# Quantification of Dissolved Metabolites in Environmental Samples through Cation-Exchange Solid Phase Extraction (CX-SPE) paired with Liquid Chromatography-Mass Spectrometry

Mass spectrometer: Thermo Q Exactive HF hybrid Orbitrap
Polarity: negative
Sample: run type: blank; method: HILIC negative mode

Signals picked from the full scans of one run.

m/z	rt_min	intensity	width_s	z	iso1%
143.035	13.94	3.8e4	42	-	-
176.046	13.94	3.5e4	27	-	-
183.491	13.95	4.9e4	15	-	-
61.011	13.95	4.2e4	5	-	-
235.122	13.95	3.9e4	52	-	-
199.062	13.95	3.8e4	19	-	-
347.886	13.95	3.6e4	28	-	-
215.010	13.95	3.3e4	30	-	-
146.965	13.97	2.0e5	95	-	-
440.861	13.97	7.4e4	85	-	-
61.017	13.97	6.4e4	10	-	-
122.035	14.02	1.9e5	5	-	-
114.935	14.02	9.5e4	18	-	-
229.084	14.02	3.3e4	11	-	-
125.899	14.04	6.9e4	15	-	-
164.046	14.05	8.7e4	7	-	-
61.027	14.05	5.3e4	9	-	-
187.097	14.05	3.6e4	39	-	-
400.868	14.07	1.6e5	93	-	-
360.889	14.08	3.3e4	25	-	-
116.927	14.10	1.5e5	78	-	-
79.029	14.10	3.5e4	15	-	-
61.001	14.12	2.2e5	8	-	-
214.081	14.14	1.9e5	15	-	-
204.913	14.14	1.1e5	144	-	-
122.035	14.15	2.4e5	10	-	-
166.957	14.15	1.8e5	204	-	-
61.027	14.15	5.6e4	18	-	-
61.017	14.15	5.3e4	5	-	-
132.019	14.15	4.4e4	11	-	-
95.060	14.15	4.3e4	87	-	-
115.029	14.15	3.6e4	37	-	-
199.073	14.15	3.4e4	32	-	-
320.896	14.17	4.8e4	35	-	-
61.005	14.17	4.2e4	10	-	-
217.072	14.18	3.7e4	39	-	-
506.833	14.20	4.6e4	10	-	-
136.942	14.22	1.4e5	37	-	-
118.998	14.22	1.2e5	28	-	-
139.006	14.22	1.0e5	34	-	-
350.870	14.23	6.7e4	72	-	-
122.035	14.27	2.2e5	5	-	-
114.935	14.27	9.9e4	19	-	-
94.004	14.27	6.7e4	6	-	-
100.490	14.27	6.2e4	4	-	-
174.078	14.27	5.9e4	13	-	-
107.037	14.27	5.9e4	10	-	-
76.003	14.27	5.9e4	11	-	-
156.056	14.27	5.1e4	20	-	-
243.100	14.27	4.5e4	8	-	-
104.024	14.27	4.4e4	60	-	-
155.035	14.27	4.1e4	8	-	-
115.014	14.27	4.0e4	14	-	-
258.921	14.27	3.9e4	69	-	-
211.073	14.27	3.5e4	5	-	-
61.009	14.28	3.8e4	14	-	-
110.939	14.30	9.4e4	40	-	-
168.981	14.30	3.9e4	15	-	-
100.490	14.32	1.5e5	4	-	-
368.925	14.32	7.6e4	16	-	-
336.328	14.32	3.7e4	44	-	-
474.890	14.32	3.4e4	14	-	-
262.961	14.33	1.8e5	12	-	-
79.956	14.33	1.2e5	19	-	-
434.897	14.33	4.9e4	15	-	-
285.964	14.33	4.2e4	13	-	-
88.987	14.35	1.7e5	9	-	-
92.049	14.35	1.3e5	23	-	-
171.983	14.35	9.8e4	17	-	-
202.990	14.35	9.3e4	15	-	-
61.016	14.35	4.9e4	7	-	-
158.975	14.35	4.1e4	16	-	-
122.035	14.36	1.5e5	4	-	-
100.490	14.36	1.5e5	8	-	-
328.933	14.36	1.4e5	13	-	-
100.986	14.36	7.3e4	16	-	-
61.036	14.36	5.6e4	54	-	-
364.900	14.36	4.4e4	15	-	-
95.013	14.38	5.2e4	15	-	-
98.965	14.38	3.4e4	7	-	-
374.952	14.40	6.2e4	15	-	-
149.008	14.41	2.3e5	33	-	-
156.996	14.41	9.6e4	16	-	-
214.081	14.43	2.1e5	16	-	-
116.959	14.43	6.5e4	145	-	-
61.027	14.46	7.3e4	30	-	-
154.061	14.48	3.9e4	9	-	-
100.490	14.50	6.3e4	6	-	-
122.035	14.51	2.1e5	8	-	-
176.082	14.51	4.1e4	16	-	-
215.997	14.51	3.9e4	11	-	-
169.051	14.51	3.3e4	9	-	-
114.019	14.53	1.1e5	115	-	-
84.990	14.53	4.9e4	89	-	-
298.914	14.53	3.5e4	9	-	-
91.021	14.54	1.2e5	378	-	-
61.017	14.54	5.5e4	19	-	-
204.497	14.56	1.3e5	17	-	-
107.986	14.59	9.2e4	15	-	-
216.934	14.61	7.8e4	15	-	-
256.927	14.61	7.8e4	13	-	-
370.864	14.61	4.7e4	22	-	-
150.962	14.63	7.3e4	18	-	-
322.899	14.64	3.5e4	14	-	-
210.972	14.66	2.0e5	25	-	-
110.969	14.68	8.4e4	17	-	-
209.976	14.68	5.4e4	25	-	-
135.030	14.69	4.0e4	32	-	-
287.954	14.71	8.2e4	14	-	-
90.991	14.71	5.4e4	19	-	-
289.950	14.71	4.4e4	11	-	-
176.046	14.71	3.6e4	10	-	-
264.899	14.72	1.4e5	16	-	-
292.894	14.72	3.4e4	18	-	-
181.328	14.74	1.0e5	13	-	-
166.062	14.74	7.7e4	9	-	-
169.051	14.74	5.4e4	23	-	-
200.965	14.74	5.2e4	11	-	-
151.051	14.74	5.0e4	21	-	-
179.057	14.74	4.4e4	8	-	-
122.035	14.76	2.1e5	15	-	-
101.060	14.76	2.1e5	460	-	-
330.871	14.76	7.5e4	18	-	-
61.004	14.76	6.6e4	40	-	-
66.009	14.77	2.2e5	5	-	-
262.954	14.77	1.2e5	15	-	-
76.987	14.77	7.3e4	24	-	-
227.140	14.77	6.3e4	42	-	-
100.003	14.77	4.3e4	24	-	-
436.835	14.77	3.6e4	16	-	-
241.085	14.77	3.4e4	10	-	-
260.874	14.79	2.3e5	29	-	-
300.866	14.79	9.6e4	12	-	-
366.838	14.79	5.1e4	10	-	-
240.881	14.79	3.3e4	16	-	-
258.921	14.81	4.3e4	27	-	-
148.062	14.81	3.5e4	12	-	-
141.000	14.82	1.4e5	105	-	-
93.008	14.82	1.2e5	12	-	-
200.094	14.82	6.9e4	13	-	-
155.035	14.82	5.4e4	17	-	-
61.115	14.84	2.0e5	22	-	-
270.939	14.84	1.7e5	16	-	-
380.823	14.84	9.2e4	22	-	-
132.029	14.84	4.1e4	18	-	-
255.100	14.84	3.7e4	9	-	-
61.027	14.85	9.1e4	24	-	-
576.758	14.85	8.9e4	14	-	-
243.088	14.85	7.4e4	7	-	-
598.740	14.85	6.3e4	16	-	-
180.942	14.85	5.9e4	24	-	-
117.045	14.85	4.8e4	42	-	-
226.003	14.85	4.1e4	12	-	-
348.870	14.85	3.7e4	52	-	-
134.915	14.87	8.6e4	23	-	-
269.943	14.87	6.1e4	12	-	-
193.073	14.87	5.4e4	13	-	-
151.062	14.87	4.3e4	23	-	-
211.063	14.87	3.9e4	6	-	-
456.808	14.89	1.5e5	15	-	-
308.048	14.89	1.4e5	17	-	-
95.951	14.89	1.1e5	21	-	-
210.992	14.89	9.6e4	12	-	-
87.008	14.89	9.4e4	98	-	-
492.880	14.89	9.1e4	13	-	-
201.078	14.89	8.5e4	16	-	-
101.035	14.89	6.5e4	65	-	-
233.155	14.89	3.4e4	15	-	-
336.859	14.90	2.5e5	16	-	-
218.905	14.90	1.2e5	16	-	-
120.937	14.90	1.1e5	16	-	-
114.935	14.90	1.1e5	25	-	-
61.017	14.90	1.1e5	8	-	-
125.899	14.90	1.0e5	8	-	-
528.951	14.90	7.0e4	13	-	-
648.900	14.90	6.2e4	8	-	-
684.972	14.90	4.8e4	8	-	-
215.997	14.90	4.5e4	7	-	-
696.708	14.90	3.7e4	5	-	-
152.917	14.90	3.4e4	7	-	-
191.019	14.92	1.4e5	22	-	-
409.002	14.92	9.9e4	10	-	-
253.914	14.92	9.4e4	14	-	-
314.877	14.92	8.7e4	7	-	-
612.829	14.92	7.7e4	8	-	-
212.018	14.92	7.6e4	32	-	-
61.027	14.92	7.5e4	18	-	-
184.007	14.92	6.9e4	22	-	-
218.944	14.92	6.7e4	13	-	-
196.931	14.92	4.7e4	10	-	-
82.960	14.92	4.6e4	21	-	-
81.952	14.92	4.4e4	7	-	-
180.981	14.92	3.8e4	11	-	-
124.001	14.92	3.5e4	51	-	-
358.841	14.93	1.6e5	19	-	-
141.000	14.93	1.2e5	14	-	-
283.638	14.93	8.5e4	979	-	-
254.911	14.93	8.0e4	11	-	-
61.036	14.93	7.2e4	29	-	-
184.991	14.93	6.7e4	15	-	-
